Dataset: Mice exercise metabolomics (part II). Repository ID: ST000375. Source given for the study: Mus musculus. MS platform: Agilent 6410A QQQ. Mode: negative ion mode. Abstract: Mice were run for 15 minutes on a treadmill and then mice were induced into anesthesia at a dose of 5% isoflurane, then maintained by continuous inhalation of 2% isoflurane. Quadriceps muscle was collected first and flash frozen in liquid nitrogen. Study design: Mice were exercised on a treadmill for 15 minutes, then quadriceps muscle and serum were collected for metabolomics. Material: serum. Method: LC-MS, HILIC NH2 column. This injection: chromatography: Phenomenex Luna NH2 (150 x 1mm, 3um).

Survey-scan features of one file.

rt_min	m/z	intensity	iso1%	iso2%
1.81	174.958	1.1e3	-	-
1.81	329.098	1.0e3	-	-
1.81	472.252	9.6e2	-	-
1.81	209.937	9.3e2	-	-
1.81	663.351	9.0e2	-	-
1.81	253.024	8.7e2	-	-
1.81	334.148	8.4e2	-	-
1.81	174.062	7.6e2	-	-
1.81	135.897	7.5e2	-	-
1.81	234.005	7.4e2	-	-
1.81	424.103	6.4e2	-	-
1.83	317.095	9.9e2	-	-
1.83	132.874	9.0e2	-	-
1.83	422.116	8.9e2	-	-
1.83	304.065	8.5e2	-	-
1.83	152.940	7.9e2	-	-
1.83	168.840	7.9e2	-	-
1.83	502.258	7.5e2	-	-
1.83	251.041	6.9e2	-	-
1.83	61.991	6.9e2	-	-
1.84	288.911	1.8e3	-	-
1.84	160.846	1.5e3	-	-
1.84	162.842	1.5e3	-	-
1.84	194.908	1.2e3	-	-
1.84	470.257	1.2e3	-	-
1.84	176.985	1.2e3	-	-
1.84	132.870	9.7e2	-	-
1.84	172.833	9.3e2	-	-
1.84	529.289	8.9e2	-	-
1.84	277.054	8.4e2	-	-
1.84	170.836	8.4e2	-	-
1.84	195.037	7.4e2	-	-
1.84	173.958	6.8e2	-	-
1.84	198.896	6.7e2	-	-
1.84	268.905	6.4e2	-	-
1.86	136.894	2.0e3	-	-
1.86	122.971	9.8e2	-	-
1.86	635.355	7.9e2	-	-
1.88	199.810	2.1e3	-	-
1.88	402.309	2.1e3	-	-
1.88	154.949	2.1e3	-	-
1.88	449.279	1.7e3	-	-
1.88	794.951	1.5e3	-	-
1.88	489.275	1.1e3	-	-
1.88	744.953	1.1e3	-	-
1.88	386.286	9.6e2	-	-
1.88	644.960	9.0e2	-	-
1.88	278.157	8.7e2	-	-
1.88	461.279	7.5e2	-	-
1.88	544.968	7.4e2	-	-
1.88	594.970	7.3e2	-	-
1.88	519.274	6.8e2	-	-
1.88	444.243	6.4e2	-	-
1.89	451.291	1.3e3	-	-
1.89	375.305	1.2e3	-	-
1.89	422.299	9.7e2	-	-
1.89	416.272	7.5e2	-	-
1.89	227.204	7.3e2	-	-
1.93	487.285	1.5e3	-	-
1.93	501.265	1.0e3	-	-
1.93	250.981	6.9e2	-	-
1.94	513.292	8.6e2	-	-
1.94	421.281	7.4e2	-	-
1.94	438.287	7.3e2	-	-
1.96	433.295	1.7e3	-	-
1.96	571.498	1.6e3	41	38
1.96	394.291	1.3e3	-	-
1.96	621.318	1.1e3	58	74
1.96	400.335	8.3e2	-	-
1.98	426.358	1.5e3	-	-
1.98	405.297	1.2e3	-	-
1.98	411.246	1.1e3	38	81
1.98	670.591	1.1e3	-	-
1.98	407.281	8.8e2	-	-
1.98	434.288	8.8e2	-	-
1.98	806.990	7.9e2	-	-
1.99	389.293	2.1e3	-	-
1.99	388.298	1.9e3	-	-
1.99	659.543	1.2e3	-	-
1.99	656.578	1.0e3	-	-
1.99	529.463	1.0e3	-	-
1.99	403.306	9.8e2	-	-
1.99	473.230	9.1e2	-	-
1.99	465.273	8.7e2	-	-
1.99	186.974	7.0e2	-	-
2.01	437.293	2.1e3	-	-
2.01	390.295	1.3e3	-	-
2.01	243.179	1.3e3	-	-
2.01	313.082	1.2e3	-	-
2.01	627.559	1.1e3	47	54
2.01	585.342	1.1e3	-	-
2.01	683.583	9.4e2	-	-
2.01	563.551	8.4e2	-	-
2.03	366.339	1.9e3	-	-
2.03	223.028	1.6e3	-	-
2.03	433.289	1.4e3	-	-
2.03	394.284	1.4e3	-	-
2.03	205.110	1.0e3	-	-
2.03	364.288	1.0e3	-	-
2.03	447.268	9.7e2	-	-
2.03	309.296	7.1e2	-	-
2.04	165.041	1.3e3	-	-
2.06	445.190	1.8e3	-	-
2.06	165.043	1.0e3	-	-
2.08	256.237	1.6e3	-	-
2.08	158.130	7.8e2	-	-
2.08	434.280	7.3e2	-	-
2.09	123.012	1.4e3	-	-
2.09	335.316	1.3e3	-	-
2.09	346.273	7.3e2	-	-
2.11	239.061	1.5e3	-	-
2.11	223.031	1.4e3	-	-
2.11	232.924	1.2e3	-	-
2.11	297.052	6.8e2	-	-
2.13	422.290	8.0e2	-	-
2.14	261.057	1.2e3	-	-
2.16	997.012	1.2e3	-	-
2.16	162.838	9.3e2	-	-
2.16	193.053	9.1e2	-	-
2.18	208.072	7.4e2	-	-
2.19	806.985	7.7e2	-	-
2.21	397.347	1.0e3	-	-
2.23	171.139	1.9e3	-	-
2.23	193.056	7.4e2	-	-
2.23	352.858	7.0e2	-	-
2.24	445.187	1.8e3	-	-
2.28	421.149	1.7e3	-	-
2.28	261.058	1.4e3	-	-
2.31	144.066	1.2e3	-	-
2.31	437.292	9.2e2	-	-
2.31	364.358	8.3e2	-	-
2.31	176.981	7.0e2	-	-
2.31	352.854	7.0e2	-	-
2.33	92.929	2.0e3	-	-
2.33	152.884	1.0e3	-	-
2.33	286.771	8.2e2	-	-
2.34	386.283	7.9e2	-	-
2.36	312.907	9.0e2	-	-
2.36	211.136	7.6e2	-	-
2.38	421.146	1.3e3	-	-
2.38	150.887	8.7e2	-	-
2.38	354.853	7.1e2	-	-
2.38	525.371	6.9e2	-	-
2.39	121.030	1.6e3	-	-
2.39	266.804	1.1e3	-	-
2.41	268.800	2.2e3	-	-
2.41	420.287	1.7e3	-	-
2.41	94.925	1.4e3	-	-
2.41	422.297	9.5e2	-	-
2.41	390.822	9.2e2	-	-
2.41	1031.979	9.2e2	-	-
2.41	352.859	8.0e2	-	-
2.41	968.001	7.8e2	-	-
2.41	124.007	7.2e2	-	-
2.41	727.993	7.2e2	-	-
2.41	449.171	6.7e2	-	-
2.41	392.825	6.4e2	-	-
2.43	270.798	1.2e3	-	-
2.43	437.286	8.3e2	-	-
2.43	423.153	6.9e2	-	-
2.44	388.826	1.4e3	-	-
2.44	116.929	1.2e3	-	-
2.44	1033.988	8.5e2	-	-
2.46	136.892	1.7e3	-	-
2.46	284.775	1.1e3	-	-
2.46	129.092	9.9e2	-	-
2.48	997.016	1.9e3	25	-
2.48	855.979	1.2e3	-	-
2.48	386.822	8.6e2	-	-
2.48	705.992	7.7e2	-	-
2.48	503.222	7.4e2	-	-
2.48	983.987	6.6e2	-	-
2.49	115.076	1.9e3	-	-
2.49	273.155	1.3e3	-	-
2.49	431.172	1.3e3	-	-
2.49	443.175	9.7e2	-	-
2.51	236.181	1.9e3	-	-
2.51	505.209	1.6e3	-	-
2.51	233.155	1.4e3	-	-
2.51	579.253	1.4e3	-	-
2.51	593.255	1.0e3	-	-
2.51	563.247	9.3e2	-	-
2.51	575.253	8.7e2	-	-
2.51	489.216	8.3e2	-	-
2.51	637.288	8.1e2	-	-
2.51	695.324	7.0e2	-	-
2.51	527.272	6.4e2	-	-
2.53	417.075	1.3e3	-	-
2.53	329.030	7.2e2	-	-
2.53	135.894	6.9e2	-	-
2.54	694.960	1.7e3	-	-
2.54	185.154	6.6e2	-	-
2.56	694.953	1.4e3	-	-
2.56	766.539	1.0e3	-	-
2.56	774.545	9.1e2	-	-
2.58	644.961	1.6e3	-	-
2.58	194.907	1.6e3	-	-
2.58	762.508	1.2e3	-	-
2.58	746.519	9.6e2	-	-
2.58	580.965	7.0e2	-	-
2.59	130.992	1.2e3	-	-
2.59	152.938	6.8e2	-	-
2.59	136.936	6.7e2	-	-
2.61	532.365	1.8e3	38	-
2.61	594.965	1.4e3	-	-
2.61	530.969	7.1e2	-	-
2.61	388.823	6.4e2	-	-
2.66	280.984	1.1e3	-	-
2.66	173.956	7.8e2	-	-
2.66	262.064	6.5e2	-	-
2.68	544.967	1.4e3	-	-
2.68	480.970	7.6e2	-	-
2.69	444.974	1.0e3	-	-
2.69	806.992	9.4e2	-	-
2.69	121.029	8.7e2	-	-
2.71	241.220	7.4e2	-	-
2.73	844.947	9.4e2	-	-
2.73	262.060	7.8e2	-	-
2.73	314.908	6.8e2	-	-
2.74	794.949	1.2e3	-	-
2.74	430.974	9.1e2	-	-
2.74	305.082	8.6e2	-	-
2.74	394.974	8.0e2	-	-
2.74	116.965	6.5e2	-	-
2.78	744.953	1.2e3	-	-
2.78	271.082	8.2e2	-	-
2.79	180.989	1.1e3	-	-
2.79	380.976	1.0e3	-	-
2.81	232.925	2.1e3	-	-
2.83	208.072	1.8e3	-	-
2.83	330.919	1.8e3	-	-
2.83	694.956	1.4e3	-	-
2.83	135.972	7.2e2	-	-
2.83	365.032	7.2e2	-	-
2.84	394.977	8.6e2	-	-
2.84	176.983	7.9e2	-	-
2.84	316.066	7.5e2	-	-
2.84	257.927	7.3e2	-	-
2.84	271.088	6.6e2	-	-
2.86	276.048	7.2e2	-	-
2.86	329.095	6.5e2	-	-
2.88	644.962	1.2e3	-	-
2.88	162.840	9.2e2	-	-
2.88	198.958	6.4e2	-	-
2.89	130.993	1.2e3	-	-
2.89	209.067	8.0e2	-	-
2.89	344.978	7.6e2	-	-
2.91	121.030	9.0e2	-	-
2.91	345.087	8.1e2	-	-
2.91	265.149	7.1e2	-	-
2.93	263.055	1.9e3	-	-
2.93	176.045	1.7e3	-	-
2.93	312.908	1.4e3	-	-
2.93	274.051	1.1e3	-	-
2.93	594.965	9.8e2	-	-
2.94	880.020	6.7e2	-	-
2.96	332.918	8.6e2	-	-
2.98	154.947	2.0e3	-	-
2.98	286.913	1.5e3	-	-
2.99	250.043	6.6e2	-	-
3.01	339.037	9.4e2	-	-
3.03	274.060	1.2e3	-	-
3.03	180.997	1.1e3	-	-
3.03	286.111	7.3e2	-	-
3.04	479.193	1.0e3	-	-
3.04	94.932	7.4e2	-	-
3.04	329.098	6.6e2	-	-
3.04	135.979	6.4e2	-	-
3.06	131.000	1.8e3	-	-
3.06	241.226	9.0e2	-	-
3.06	521.388	7.2e2	-	-
3.06	176.991	6.7e2	-	-
3.08	480.976	7.3e2	-	-
3.08	174.965	6.8e2	-	-
3.11	494.970	1.2e3	-	-
3.11	307.196	6.9e2	-	-
3.13	230.988	1.6e3	-	-
3.13	130.994	1.3e3	-	-
3.13	180.993	1.1e3	-	-
3.13	380.979	1.1e3	-	-
3.13	365.035	7.1e2	-	-
3.13	880.022	7.0e2	-	-
3.14	194.908	1.1e3	-	-
3.14	129.091	9.9e2	-	-
3.16	293.180	2.1e3	-	-
3.16	271.158	9.4e2	-	-
3.16	121.031	9.3e2	-	-
3.16	152.885	7.7e2	-	-
3.16	190.015	7.7e2	-	-
3.19	225.080	7.6e2	-	-
3.19	353.203	6.9e2	-	-
3.21	325.020	9.1e2	-	-
3.21	288.909	8.3e2	-	-
3.21	209.070	7.5e2	-	-
3.23	160.843	8.9e2	-	-
3.24	195.812	1.9e3	-	-
3.24	339.201	1.6e3	-	-
3.24	199.806	1.2e3	-	-
3.24	326.032	8.9e2	-	-
3.28	276.052	7.1e2	-	-
3.28	194.985	7.0e2	-	-
3.28	288.068	6.9e2	-	-
3.28	281.248	6.6e2	-	-
3.29	154.948	2.0e3	-	-
3.29	330.979	1.2e3	-	-
3.29	394.978	8.0e2	-	-
3.31	263.056	1.7e3	-	-
3.33	329.094	8.6e2	-	-
3.33	806.990	8.1e2	-	-
3.33	367.361	7.5e2	-	-
3.36	180.990	1.4e3	-	-
3.36	235.182	1.2e3	-	-
3.36	288.908	8.4e2	-	-
3.36	116.966	7.4e2	-	-
3.36	136.934	6.8e2	-	-
3.38	330.975	1.1e3	-	-
3.38	150.885	7.3e2	-	-
3.39	262.059	7.6e2	-	-
3.41	162.840	1.0e3	-	-
3.41	190.014	6.6e2	-	-
3.41	276.933	6.4e2	-	-
3.43	199.170	1.1e3	-	-
3.44	280.986	1.2e3	-	-
3.44	344.978	8.0e2	-	-
3.46	259.922	6.7e2	-	-
3.49	330.920	1.7e3	-	-
3.51	297.154	1.7e3	-	-
3.51	177.042	8.8e2	-	-
3.53	417.072	1.5e3	-	-
3.53	430.973	7.1e2	-	-
3.54	176.984	8.4e2	-	-
3.56	332.918	8.7e2	-	-
3.59	339.036	9.6e2	-	-
3.63	230.987	1.4e3	-	-
3.64	322.168	1.1e3	-	-
3.68	316.065	9.0e2	-	-
3.69	271.158	1.1e3	-	-
3.69	136.894	8.5e2	-	-
3.69	144.067	7.5e2	-	-
3.71	271.088	1.0e3	-	-
3.71	144.062	7.0e2	-	-
3.73	330.978	9.3e2	-	-
3.73	379.252	7.7e2	-	-
3.74	365.031	7.9e2	-	-
3.74	430.977	7.0e2	-	-
3.78	176.045	1.7e3	-	-
3.79	177.044	9.1e2	-	-
3.79	288.910	8.9e2	-	-
3.79	341.032	6.4e2	-	-
3.83	225.082	9.9e2	-	-
3.83	250.041	7.9e2	-	-
3.84	330.922	1.3e3	-	-
3.84	380.975	7.6e2	-	-
3.86	269.249	1.6e3	-	-
3.86	233.002	7.1e2	-	-
3.88	329.093	9.4e2	-	-
3.89	251.095	8.6e2	-	-
3.91	262.063	9.1e2	-	-
3.91	234.925	6.9e2	-	-
3.93	176.986	8.0e2	-	-
3.94	286.912	2.1e3	-	-
3.94	194.909	1.0e3	-	-
3.94	286.104	8.1e2	-	-
3.96	209.933	7.4e2	-	-
3.99	279.234	7.3e2	-	-
4.01	263.054	1.8e3	-	-
4.01	314.905	7.3e2	-	-
4.01	194.988	6.6e2	-	-
4.03	316.062	9.7e2	-	-
4.06	121.031	1.1e3	-	-
4.06	160.841	8.7e2	-	-
4.06	250.043	8.1e2	-	-
4.06	326.031	7.1e2	-	-
4.06	880.021	7.1e2	-	-
4.06	286.102	7.0e2	-	-
4.06	444.979	7.0e2	-	-
4.08	332.919	1.1e3	-	-
4.08	253.219	7.3e2	-	-
4.09	135.970	6.7e2	-	-
4.09	174.956	6.6e2	-	-
4.11	235.184	1.1e3	-	-
4.13	262.066	7.5e2	-	-
4.14	265.147	7.0e2	-	-
4.16	230.984	1.3e3	-	-
4.16	257.924	7.2e2	-	-
4.16	116.962	6.5e2	-	-
4.18	330.919	1.5e3	-	-
4.19	344.980	8.6e2	-	-
4.19	331.100	8.2e2	-	-
4.19	269.249	8.0e2	-	-
4.21	644.960	8.8e2	-	-
4.23	195.140	1.3e3	-	-
4.23	280.988	1.1e3	-	-
4.23	177.042	8.8e2	-	-
4.23	234.006	7.2e2	-	-
4.24	209.936	8.5e2	-	-
4.24	347.094	6.9e2	-	-
4.26	330.082	9.3e2	-	-
4.28	194.908	9.9e2	-	-
4.33	209.069	9.7e2	-	-
